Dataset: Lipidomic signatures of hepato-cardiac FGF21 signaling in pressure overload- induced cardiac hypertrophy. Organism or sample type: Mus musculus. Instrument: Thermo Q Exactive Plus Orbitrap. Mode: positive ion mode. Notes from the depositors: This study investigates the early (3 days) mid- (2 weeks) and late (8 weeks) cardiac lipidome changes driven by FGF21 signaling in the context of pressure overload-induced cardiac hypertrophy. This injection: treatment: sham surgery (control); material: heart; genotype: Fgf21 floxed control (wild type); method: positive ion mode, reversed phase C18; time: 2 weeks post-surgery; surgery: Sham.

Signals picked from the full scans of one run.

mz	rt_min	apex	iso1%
808.4882	4.71	9.3e5	53
830.4700	4.71	2.3e5	48
985.5276	4.71	1.2e5	90
474.2845	4.71	9.2e4	-
873.6115	4.71	8.6e4	-
420.2590	4.71	8.3e4	-
754.5380	4.72	2.3e6	43
894.5990	4.72	6.2e5	53
472.4352	4.72	4.6e5	29
427.3773	4.72	4.1e5	27
936.6213	4.72	3.8e5	66
916.5237	4.72	1.7e5	57
514.4823	4.72	1.6e5	-
776.5202	4.72	1.3e5	42
444.4038	4.72	1.3e5	-
528.4980	4.72	9.3e4	-
816.5529	4.74	7.0e5	53
429.3719	4.74	5.6e5	30
486.4508	4.74	2.1e5	31
789.5624	4.74	7.9e4	-
746.5121	4.74	7.7e4	-
376.3124	4.75	1.4e6	47
195.1223	4.75	1.7e5	-
862.6065	4.76	2.0e5	-
300.1442	4.76	7.2e4	-
854.5689	4.78	1.9e6	54
826.5349	4.78	7.6e5	51
850.5738	4.78	2.6e5	57
876.5511	4.78	1.2e5	52
842.5091	4.78	7.6e4	55
911.5124	4.78	7.6e4	-
675.5434	4.80	1.7e6	40
697.5250	4.80	1.8e5	40
736.4909	4.80	1.5e5	48
808.5848	4.80	7.5e4	65
905.5140	4.82	5.1e5	55
883.5322	4.82	4.6e5	49
928.5900	4.82	2.3e5	56
927.4960	4.82	1.4e5	48
772.5487	4.82	8.0e4	-
623.5032	4.83	1.8e6	42
623.4632	4.83	1.5e6	79
790.5376	4.83	8.3e5	49
415.9770	4.83	6.3e5	80
1245.9180	4.83	2.7e5	91
707.5563	4.83	2.0e5	45
942.6057	4.83	1.1e5	-
378.2483	4.83	9.6e4	-
984.6526	4.83	7.7e4	-
830.5689	4.84	1.6e6	49
422.2742	4.84	8.3e4	-
712.5271	4.84	7.9e4	54
416.3005	4.84	7.4e4	-
836.5906	4.86	4.6e5	45
816.4940	4.86	1.3e5	57
800.5194	4.87	1.5e6	45
885.4971	4.87	1.6e5	42
344.2427	4.87	7.8e4	-
599.5031	4.88	1.9e5	41
762.5436	4.88	1.8e5	50
788.5426	4.88	1.6e5	48
834.5997	4.92	9.1e4	-
678.5066	4.94	3.6e5	40
802.5355	4.95	1.5e6	48
430.6524	4.95	1.2e6	85
812.5579	4.95	9.8e5	50
1289.9436	4.95	6.9e5	77
649.5186	4.95	3.3e5	47
926.5744	4.95	2.8e5	59
818.5089	4.95	1.4e5	49
323.2409	4.95	1.3e5	-
732.5319	4.95	1.1e5	49
887.5131	4.95	1.1e5	50
931.5297	4.95	9.8e4	-
870.5225	4.95	8.0e4	42
838.6067	4.97	4.9e5	46
468.4040	4.97	3.9e5	29
822.5618	4.97	1.3e5	53
909.5485	4.97	8.4e4	63
323.4917	4.97	8.2e4	-
836.5219	4.99	2.3e6	53
723.5407	4.99	9.1e5	45
858.5039	4.99	2.2e5	59
766.5385	5.00	3.5e5	52
448.4352	5.00	2.4e5	31
806.5116	5.00	1.0e5	61
842.5678	5.00	7.2e4	59
339.2885	5.02	3.5e5	24
337.2728	5.02	3.2e5	27
774.5071	5.02	2.2e5	48
790.5595	5.02	1.9e5	48
773.5337	5.02	1.3e5	-
795.5146	5.02	8.4e4	-
876.5299	5.02	8.1e4	-
912.6215	5.04	4.0e5	58
705.5534	5.04	3.5e5	47
870.5987	5.04	2.2e5	50
892.5250	5.04	9.4e4	66
808.5114	5.05	2.7e5	52
762.5068	5.07	1.6e6	47
812.5215	5.07	9.0e5	48
784.4885	5.07	1.7e5	40
834.5035	5.07	1.0e5	-
816.5517	5.08	1.2e6	49
911.5126	5.08	1.7e5	54
180.1018	5.08	7.3e4	-
814.5731	5.11	8.3e5	53
842.5085	5.11	2.5e5	55
738.5426	5.11	2.2e5	52
748.4905	5.11	7.5e4	-
862.6060	5.13	1.2e6	53
195.1224	5.13	1.9e5	-
848.5925	5.13	1.5e5	47
498.4144	5.13	1.5e5	-
937.6623	5.13	7.9e4	-
876.5589	5.14	1.5e6	47
859.5324	5.14	7.9e5	48
881.5675	5.14	6.9e5	30
881.5152	5.14	5.2e5	47
938.6371	5.14	2.7e5	59
788.5233	5.14	2.7e5	56
904.5894	5.14	2.6e5	58
918.6053	5.14	1.3e5	51
903.4950	5.14	1.1e5	-
960.6519	5.14	8.6e4	-
736.4911	5.16	2.0e6	43
728.5220	5.16	1.9e5	45
886.5710	5.16	1.1e5	52
922.6432	5.16	7.3e4	63
758.4731	5.17	1.5e5	54
737.5793	5.17	7.2e4	-
553.8938	5.19	5.4e5	87
872.5788	5.19	3.0e5	-
1106.7815	5.19	1.7e5	69
704.5222	5.21	7.8e5	40
623.5024	5.21	3.2e5	-
907.5286	5.21	1.9e5	59
776.5210	5.21	1.3e5	41
742.5379	5.22	2.1e5	-
930.6059	5.22	1.6e5	-
300.2013	5.22	1.5e5	-
645.4753	5.23	8.9e5	112
818.5702	5.23	7.5e5	55
834.5262	5.23	5.5e5	-
430.9864	5.23	3.7e5	-
890.6259	5.23	3.7e5	-
852.5290	5.23	3.3e5	-
874.6053	5.23	2.6e5	-
1289.9428	5.23	2.1e5	-
431.3206	5.23	1.4e5	-
857.5879	5.23	1.0e5	-
846.5950	5.25	5.5e5	-
812.5426	5.25	3.3e5	41
624.5057	5.25	2.0e5	-
738.5071	5.27	1.3e6	46
768.5510	5.27	6.9e5	-
829.7808	5.27	4.0e5	-
902.5524	5.27	3.4e5	76
830.2983	5.28	5.2e5	-
430.6520	5.28	5.1e5	-
1274.3096	5.28	3.6e5	106
829.5758	5.28	3.5e5	-
554.8968	5.28	1.5e5	-
207.7658	5.30	1.6e6	-
495.8881	5.30	1.2e6	48
885.5446	5.30	1.0e6	62
788.5563	5.30	5.2e5	53
330.9275	5.30	3.2e5	79
207.5144	5.30	2.0e5	-
208.0166	5.30	1.5e5	-
808.5857	5.31	1.2e6	42
835.5272	5.31	7.5e5	56
831.3503	5.31	4.8e5	-
830.8300	5.31	4.6e5	-
869.5263	5.31	3.3e5	-
829.5703	5.31	3.1e5	-
850.5915	5.31	3.0e5	-
207.7628	5.34	6.1e5	-
419.3123	5.34	5.9e5	52
850.0390	5.34	2.7e5	-
1264.8220	5.34	2.2e5	-
837.6135	5.35	7.7e5	-
549.4865	5.35	1.7e5	-
1256.8389	5.35	1.6e5	-
168.1015	5.35	9.0e4	-
928.5914	5.36	2.4e5	-
1267.3313	5.36	2.4e5	121
784.4868	5.36	1.9e5	-
652.5378	5.36	1.3e5	-
742.5364	5.37	3.1e5	66
1308.3004	5.37	9.9e4	-
762.5419	5.39	9.2e5	47
834.5265	5.39	3.5e5	-
948.6510	5.39	1.1e5	-
774.5057	5.39	1.1e5	-
242.2584	5.39	8.3e4	-
208.1326	5.39	7.4e4	-
1267.8307	5.41	2.5e5	115
853.0486	5.41	1.6e5	-
152.0703	5.41	1.3e5	-
849.5359	5.41	1.1e5	-
180.1015	5.41	7.7e4	-
282.2783	5.41	7.7e4	-
868.5215	5.42	4.6e5	-
934.4953	5.42	8.7e4	-
381.3505	5.42	8.4e4	-
874.6060	5.44	3.2e5	59
752.5184	5.44	3.0e5	41
826.5375	5.44	2.9e5	50
440.3580	5.44	1.6e5	-
932.4948	5.44	9.0e4	-
888.5991	5.45	3.4e5	56
482.4041	5.45	1.4e5	-
328.1957	5.45	1.1e5	-
169.1696	5.47	1.6e6	14
838.5342	5.47	1.2e6	51
862.6030	5.47	2.1e5	55
210.1960	5.47	2.0e5	-
963.6796	5.47	1.7e5	58
528.4097	5.47	1.5e5	-
937.5262	5.47	1.4e5	58
788.5892	5.47	1.2e5	-
396.3310	5.47	9.8e4	-
258.2785	5.47	8.5e4	-
791.5413	5.47	8.1e4	-
601.5183	5.48	2.3e6	41
878.5732	5.48	1.2e6	45
1034.7959	5.48	7.7e5	67
861.5456	5.48	5.1e5	55
345.6030	5.48	3.1e5	68
883.5297	5.48	2.6e5	41
173.2009	5.48	1.7e5	-
920.6186	5.48	7.8e4	-
425.4900	5.48	7.7e4	-
711.5410	5.49	2.9e5	43
195.1223	5.49	1.4e5	-
637.5182	5.49	1.3e5	-
914.5747	5.49	9.1e4	55
861.5250	5.49	8.3e4	-
392.2632	5.49	7.2e4	-
171.1488	5.52	5.6e5	-
712.4900	5.52	1.3e5	-
820.5282	5.52	1.1e5	72
810.5260	5.52	9.4e4	68
721.5852	5.54	7.2e5	40
923.6467	5.54	4.8e5	59
881.6019	5.54	4.2e5	-
820.5848	5.54	3.9e5	-
840.5863	5.54	2.8e5	59
844.5059	5.54	2.3e5	55
445.3667	5.54	7.8e4	-
822.5921	5.54	7.4e4	-
814.5351	5.56	1.7e6	45
839.5527	5.56	1.3e6	51
623.5028	5.56	1.1e6	45
850.6051	5.56	8.0e5	51
867.5841	5.56	7.3e5	53
909.6310	5.56	7.0e5	55
822.5268	5.56	4.7e5	53
764.5398	5.56	2.3e5	49
778.5544	5.56	1.8e5	-
195.1223	5.56	1.8e5	-
909.6086	5.56	1.4e5	-
677.4332	5.56	8.0e4	-
867.5649	5.57	1.3e5	38
1249.7370	5.57	1.1e5	98
378.2476	5.57	8.3e4	-
406.2790	5.57	7.5e4	-
816.5534	5.59	7.3e5	52
848.5777	5.59	2.3e5	43
599.5028	5.59	2.2e5	51
836.5416	5.59	2.0e5	48
582.4723	5.59	1.2e5	-
895.6106	5.59	1.2e5	-
276.1797	5.59	7.7e4	-
385.3454	5.60	1.5e5	-
1227.7548	5.60	1.4e5	63
883.5815	5.60	1.0e5	-
261.2278	5.60	8.0e4	-
810.5021	5.62	1.7e6	49
880.5834	5.62	1.6e6	57
882.6003	5.62	1.5e6	63
906.5991	5.62	1.1e6	59
814.6050	5.62	3.3e5	49
880.5623	5.62	2.2e5	43
896.6156	5.62	2.1e5	-
344.2269	5.62	1.8e5	-
906.5760	5.62	1.7e5	48
876.6075	5.62	1.0e5	-
369.4275	5.62	8.1e4	-
889.6414	5.64	6.4e5	-
766.5381	5.64	5.3e5	46
194.1172	5.64	4.0e5	-
776.5594	5.64	3.5e5	37
415.2105	5.64	2.1e5	-
338.3407	5.64	1.9e5	-
826.4754	5.64	1.6e5	54
846.5734	5.64	1.1e5	-
903.6560	5.64	9.1e4	-
392.2865	5.64	8.2e4	-
647.5026	5.66	2.0e6	42
875.6255	5.66	1.0e6	61
625.5183	5.66	8.8e5	53
692.5218	5.66	6.3e5	45
902.5731	5.66	5.5e5	58
647.4763	5.66	3.0e5	51
714.5429	5.66	2.8e5	46
758.5122	5.66	2.5e5	43
885.5464	5.66	1.7e5	66
195.1221	5.66	1.7e5	-
798.5632	5.66	1.5e5	-
570.4569	5.66	1.1e5	-
197.2552	5.66	9.0e4	-
290.1590	5.66	8.7e4	-
543.5683	5.66	8.1e4	-
434.3103	5.66	8.0e4	-
845.4385	5.66	7.6e4	-
416.2481	5.66	7.2e4	-
184.0729	5.68	1.8e6	-
865.5683	5.68	1.1e6	52
893.5994	5.68	2.2e5	82
814.5552	5.68	1.7e5	-
865.5478	5.68	1.6e5	56
199.3665	5.68	1.5e5	-
864.6008	5.68	1.3e5	48
799.5655	5.68	1.3e5	-
914.6366	5.68	1.1e5	87
797.5303	5.68	1.1e5	-
222.1119	5.68	1.1e5	-
158.1648	5.68	9.0e4	-
848.5413	5.70	4.2e5	42
784.5660	5.70	2.8e5	-
511.0385	5.70	2.6e5	46
228.1953	5.70	1.2e5	-
785.5873	5.70	1.1e5	-
208.1328	5.70	1.1e5	-
734.5484	5.70	8.8e4	-
274.1641	5.70	8.3e4	-
828.5499	5.72	1.3e6	51
649.5187	5.72	8.1e5	47
746.5116	5.72	6.6e5	-
510.3696	5.72	3.8e5	99
383.2792	5.72	1.2e5	-
222.1483	5.72	1.1e5	-
372.2219	5.72	1.0e5	-
183.1012	5.72	8.9e4	-
330.3357	5.72	7.3e4	-
715.5743	5.74	3.3e5	57
765.0519	5.74	3.1e5	56
602.5215	5.74	2.0e5	-
766.5728	5.74	1.7e5	-
805.5385	5.74	1.6e5	-
844.5233	5.74	1.5e5	62
850.2480	5.74	1.3e5	-
864.6206	5.75	8.8e5	49
802.5359	5.75	5.9e5	51
838.6048	5.75	4.9e5	55
844.5822	5.75	4.0e5	52
935.6456	5.75	2.2e5	68
949.6616	5.75	1.5e5	-
732.4959	5.75	9.5e4	-
842.5880	5.75	9.0e4	-
402.2841	5.75	7.5e4	-
870.5227	5.75	7.3e4	-
688.4907	5.77	2.2e5	50
313.2728	5.77	1.2e5	-
907.6176	5.77	1.2e5	-
786.5266	5.77	9.8e4	-
179.1063	5.77	8.9e4	-
196.1327	5.77	8.2e4	-
762.5067	5.79	2.3e6	51
747.5169	5.79	1.8e6	41
828.5329	5.79	1.8e5	53
741.5501	5.79	1.2e5	-
772.5280	5.79	1.2e5	-
854.5654	5.81	1.0e6	53
890.6369	5.81	8.0e5	56
734.5780	5.81	3.1e5	40
848.6358	5.81	2.8e5	53
810.6000	5.81	2.0e5	63
824.5777	5.81	2.0e5	52
337.2727	5.81	1.5e5	-
835.6235	5.81	1.4e5	-
870.5417	5.81	1.3e5	43
572.5242	5.81	1.3e5	-
720.4962	5.83	1.8e6	41
792.5757	5.83	7.1e5	42
769.4990	5.83	6.0e5	40
817.5931	5.83	2.7e5	-
738.5424	5.83	2.2e5	54
841.5526	5.83	2.2e5	27
877.6248	5.83	2.1e5	34
752.5586	5.83	1.3e5	52
852.6362	5.83	9.7e4	-
664.5271	5.83	9.7e4	-
742.4784	5.83	8.6e4	-
426.8223	5.83	8.2e4	-
517.9018	5.85	1.1e6	65
171.1488	5.85	6.7e5	-
814.5371	5.85	2.1e5	53
